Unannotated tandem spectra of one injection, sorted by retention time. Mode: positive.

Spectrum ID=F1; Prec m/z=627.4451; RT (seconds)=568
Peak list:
81.0301(31);
117.0888(27);
158.9650(29);
175.1299(23);
215.1428(41);
226.9504(100);
233.1773(30);
248.1646(25);
267.1778(48);
273.6953(25);
325.2197(27);
389.2526(33);
438.2891(26);
447.2954(27);
563.3876(47);
608.7323(24);
609.4101(24);
625.3970(33)
END

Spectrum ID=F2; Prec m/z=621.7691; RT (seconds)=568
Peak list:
81.0316(26);
90.9763(18);
99.0795(24);
226.9486(17);
244.1635(17);
247.8305(33);
284.8147(21);
409.2787(25);
438.2903(21);
447.2956(18);
467.3138(18);
467.8018(16);
618.4168(47);
618.7447(100);
619.0822(83);
619.3664(89);
619.4095(86);
619.5455(19)
END

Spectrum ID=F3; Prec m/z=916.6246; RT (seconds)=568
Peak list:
115.0757(5);
184.8908(7);
226.9513(15);
227.9573(5);
246.9235(5);
362.9183(5);
621.4174(5);
677.9746(5);
737.4946(5);
791.0133(7);
795.5540(6);
853.5848(6);
894.1341(7);
894.6234(6);
912.6296(7);
913.6440(6);
914.6389(8);
916.6213(100)
END

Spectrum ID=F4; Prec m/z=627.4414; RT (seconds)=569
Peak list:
81.0318(39);
117.0897(80);
158.9645(54);
175.1333(41);
186.1252(88);
226.9500(100);
247.8293(87);
267.1764(87);
331.2094(61);
389.2558(44);
420.8833(50);
447.2835(68);
467.3124(39);
505.3297(46);
563.3693(49);
621.4275(56);
624.4191(39);
627.4423(44)
END

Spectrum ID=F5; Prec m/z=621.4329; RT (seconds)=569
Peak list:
81.0322(21);
99.0822(13);
206.1400(14);
215.1477(14);
216.9233(15);
226.9507(19);
247.8294(20);
267.1776(27);
267.8466(15);
389.2540(19);
409.2659(22);
447.2790(14);
617.9037(13);
618.4125(13);
618.7458(98);
619.0845(100);
619.3682(83);
619.4232(44)
END

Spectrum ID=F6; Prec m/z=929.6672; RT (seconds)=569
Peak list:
87.0443(26);
117.0938(27);
158.9650(30);
226.9500(47);
362.9217(24);
389.2477(22);
447.2949(23);
505.3344(19);
563.3785(22);
621.4060(29);
679.4560(25);
680.4574(21);
795.5461(40);
901.5997(54);
902.0980(41);
911.6321(28);
925.6276(21);
929.6743(100)
END

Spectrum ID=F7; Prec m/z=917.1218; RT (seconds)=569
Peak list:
87.0404(4);
117.0900(8);
175.1362(6);
226.9484(15);
233.1795(6);
273.1796(5);
389.2525(9);
447.2791(6);
621.4019(6);
737.5052(4);
789.9883(8);
853.5911(5);
893.6075(6);
894.1094(12);
914.0231(5);
914.6404(6);
915.6066(6);
917.1234(100)
END

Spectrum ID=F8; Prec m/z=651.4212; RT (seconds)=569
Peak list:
184.8897(5);
216.9207(4);
337.0632(5);
337.1032(70);
338.1103(21);
566.7694(5);
628.4166(5);
628.7546(100);
629.0925(90);
629.4285(92);
629.7684(34);
630.1000(7);
647.4145(6);
647.7545(8);
648.1139(10);
648.4076(5);
648.4373(7);
649.4168(11)
END

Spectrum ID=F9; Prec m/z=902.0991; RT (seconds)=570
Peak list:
87.0442(2);
158.9623(2);
226.9505(5);
430.9144(2);
566.8830(1);
849.5665(1);
873.5780(2);
878.5895(6);
879.0975(7);
879.5908(2);
880.0944(1);
898.9435(2);
899.1204(9);
899.2634(2);
899.6259(10);
900.1256(5);
900.2802(1);
902.1001(100)
END

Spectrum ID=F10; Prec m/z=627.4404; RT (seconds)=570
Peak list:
81.0306(69);
90.9773(74);
158.9640(52);
186.1224(52);
226.9487(100);
244.1671(70);
247.8291(57);
267.1764(60);
273.1836(66);
305.8718(61);
438.2863(97);
447.2913(100);
487.3228(48);
503.3187(47);
563.3755(69);
564.3818(44);
621.4172(82);
627.4379(72)
END

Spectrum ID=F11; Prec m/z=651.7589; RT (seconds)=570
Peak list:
107.9659(4);
226.9456(5);
337.1039(58);
338.1069(10);
379.9159(5);
515.9050(5);
628.0905(10);
628.3228(4);
628.4235(7);
628.7613(100);
629.0945(99);
629.4285(66);
629.7590(24);
630.1063(8);
630.4229(7);
648.1096(6);
648.4423(5);
649.4144(5)
END

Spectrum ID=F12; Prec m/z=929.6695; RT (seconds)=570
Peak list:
117.0914(34);
200.9508(15);
216.9222(21);
226.9486(29);
302.2074(14);
389.2527(18);
447.2921(14);
503.3201(21);
505.3358(17);
563.3817(22);
621.4099(20);
679.4516(13);
737.5025(17);
738.5063(22);
853.5798(24);
901.5978(34);
902.0910(31);
929.6658(100)
END

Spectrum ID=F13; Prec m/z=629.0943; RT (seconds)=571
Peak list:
99.0800(1);
117.0910(1);
226.9494(1);
244.1647(1);
247.8297(1);
248.1617(1);
267.1777(1);
286.8582(1);
305.8680(1);
325.2216(1);
380.2461(1);
389.2495(1);
505.3317(1);
563.3752(1);
621.4149(1);
627.1128(1);
627.4357(1);
629.0953(100)
END

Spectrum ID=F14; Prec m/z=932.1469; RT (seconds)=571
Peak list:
226.9522(1);
447.2966(1);
563.3749(1);
621.4159(1);
679.4609(1);
680.4619(1);
737.5051(1);
795.5449(1);
901.5942(2);
902.0920(2);
902.5994(1);
929.1692(3);
929.6687(3);
930.1650(2);
930.6371(5);
932.1467(100)
END

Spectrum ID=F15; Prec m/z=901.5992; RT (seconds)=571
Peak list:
87.0441(4);
158.9622(2);
226.9485(5);
362.9269(2);
430.9117(2);
849.5811(2);
856.1016(1);
878.5989(9);
879.0875(6);
879.6057(4);
880.0911(2);
880.6081(2);
898.9409(2);
899.1153(6);
899.2620(2);
899.6194(7);
899.9662(2);
901.6005(100)
END

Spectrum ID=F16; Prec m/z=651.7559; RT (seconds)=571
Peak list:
226.9463(5);
337.1049(53);
338.1140(8);
339.1140(3);
447.8931(3);
628.0875(8);
628.4335(4);
628.7618(91);
628.8351(3);
629.0915(100);
629.4292(67);
629.7670(28);
630.1007(7);
630.4363(3);
637.4380(3);
648.4210(4);
648.7625(4);
649.4451(5)
END

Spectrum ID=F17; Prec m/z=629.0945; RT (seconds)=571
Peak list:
215.1428(1);
226.9512(1);
247.8321(1);
267.1798(1);
305.8742(1);
438.2905(1);
467.3055(1);
505.3351(1);
563.3748(1);
621.4214(1);
627.4399(1);
629.0953(100)
END

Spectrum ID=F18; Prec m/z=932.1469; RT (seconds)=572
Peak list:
226.9511(1);
389.2477(1);
447.2913(1);
505.3335(1);
563.3763(1);
621.4142(1);
679.4628(1);
737.5061(1);
795.5445(1);
853.5870(1);
901.5961(1);
902.1058(1);
929.1735(3);
929.6672(4);
930.1722(2);
930.6395(3);
932.1467(100)
END

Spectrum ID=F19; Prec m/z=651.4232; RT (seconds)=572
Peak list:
226.9476(5);
337.1047(27);
338.1042(10);
511.3946(3);
515.8931(3);
628.0875(4);
628.4115(6);
628.6768(2);
628.7625(100);
629.0933(91);
629.4302(56);
629.7694(24);
630.0994(9);
630.4251(5);
648.1104(10);
648.4471(7);
648.7792(3);
649.4150(7)
END

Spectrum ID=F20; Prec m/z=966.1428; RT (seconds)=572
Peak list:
216.9255(2);
226.9505(12);
388.8554(2);
420.8781(2);
894.6844(3);
895.7239(3);
901.5993(3);
931.1370(6);
931.6439(100);
932.0311(2);
932.1499(90);
932.5480(6);
932.6454(42);
932.9864(2);
933.1497(22);
933.6426(9);
934.1487(2);
966.1458(3)
END

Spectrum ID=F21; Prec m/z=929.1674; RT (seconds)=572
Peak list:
117.0903(32);
226.9491(47);
244.1643(16);
389.2553(20);
447.2920(37);
448.2918(19);
505.3340(26);
563.3755(35);
621.4186(26);
679.4557(40);
737.4928(23);
795.5435(23);
796.5490(21);
853.5762(30);
854.5993(17);
911.6312(31);
925.1100(15);
929.1656(100)
END

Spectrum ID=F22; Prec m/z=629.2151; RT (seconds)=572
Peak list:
186.1600(1);
233.2201(1);
247.8755(1);
267.2278(1);
273.2388(1);
409.3479(1);
505.4324(1);
621.5394(1);
629.2163(100)
END

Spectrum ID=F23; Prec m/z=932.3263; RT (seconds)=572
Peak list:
226.9947(1);
447.3772(1);
563.4874(1);
621.5322(1);
679.5938(1);
795.6914(1);
901.7826(1);
902.2695(1);
929.3393(2);
929.8422(3);
930.3531(2);
930.8197(3);
932.3259(100)
END

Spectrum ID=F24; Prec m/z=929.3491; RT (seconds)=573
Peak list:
99.0979(20);
175.1662(17);
226.9924(25);
255.2056(15);
302.2670(16);
371.3186(16);
389.3304(20);
447.3764(31);
505.4338(41);
563.4849(33);
621.5482(41);
679.5919(50);
680.6025(18);
737.6373(32);
795.6923(44);
853.7462(18);
911.7881(14);
929.3465(100)
END

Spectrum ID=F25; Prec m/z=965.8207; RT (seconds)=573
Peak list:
158.9934(2);
184.9225(2);
226.9945(7);
243.9917(2);
930.8067(4);
931.3047(3);
931.6799(3);
931.8266(100);
932.3256(98);
932.8281(63);
933.3326(20);
933.8018(3);
933.8492(3);
961.3668(2);
961.8574(3);
965.8342(3)
END

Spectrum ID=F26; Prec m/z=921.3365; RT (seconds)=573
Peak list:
117.1132(32);
157.1539(16);
175.1631(23);
215.1877(17);
226.9932(19);
273.2440(17);
331.2953(17);
447.3784(17);
505.4265(17);
563.4832(14);
621.5362(20);
790.1423(16);
894.2896(14);
916.7989(61);
917.2993(100);
917.8000(90);
918.3032(55);
918.8046(15)
END

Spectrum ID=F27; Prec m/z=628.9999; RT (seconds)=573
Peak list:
227.0339(1);
247.9252(1);
267.2771(1);
273.2878(1);
389.3994(1);
447.4595(1);
505.5251(1);
563.5892(1);
621.6527(1);
628.9998(100)
END

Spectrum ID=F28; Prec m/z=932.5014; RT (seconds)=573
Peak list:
117.1368(1);
227.0367(1);
447.4637(1);
505.5302(1);
621.6567(1);
679.7143(1);
737.7843(1);
795.8533(1);
853.9070(1);
901.9406(1);
929.5192(3);
930.0250(3);
930.5262(2);
930.9871(3);
932.5013(100)
END

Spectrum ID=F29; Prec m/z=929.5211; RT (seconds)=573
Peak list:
81.0616(15);
99.1189(14);
117.1367(20);
389.4016(28);
447.4662(32);
505.5234(30);
506.5259(16);
563.5884(42);
621.6526(33);
622.6505(16);
679.7191(30);
737.7870(49);
795.8448(39);
853.9170(15);
854.9210(16);
911.9792(22);
925.2060(16);
929.5195(100)
END

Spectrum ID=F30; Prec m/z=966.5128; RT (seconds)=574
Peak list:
217.0074(3);
227.0385(10);
337.2308(4);
431.0693(3);
931.9036(5);
932.0004(100);
932.1108(2);
932.3911(3);
932.5042(87);
933.0015(56);
933.5031(17);
934.0107(8);
961.9965(2);
966.5043(9)
END

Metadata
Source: Homo sapiens
Instrument: maXis
Material: feces
Data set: Danone fermentation study
Accession: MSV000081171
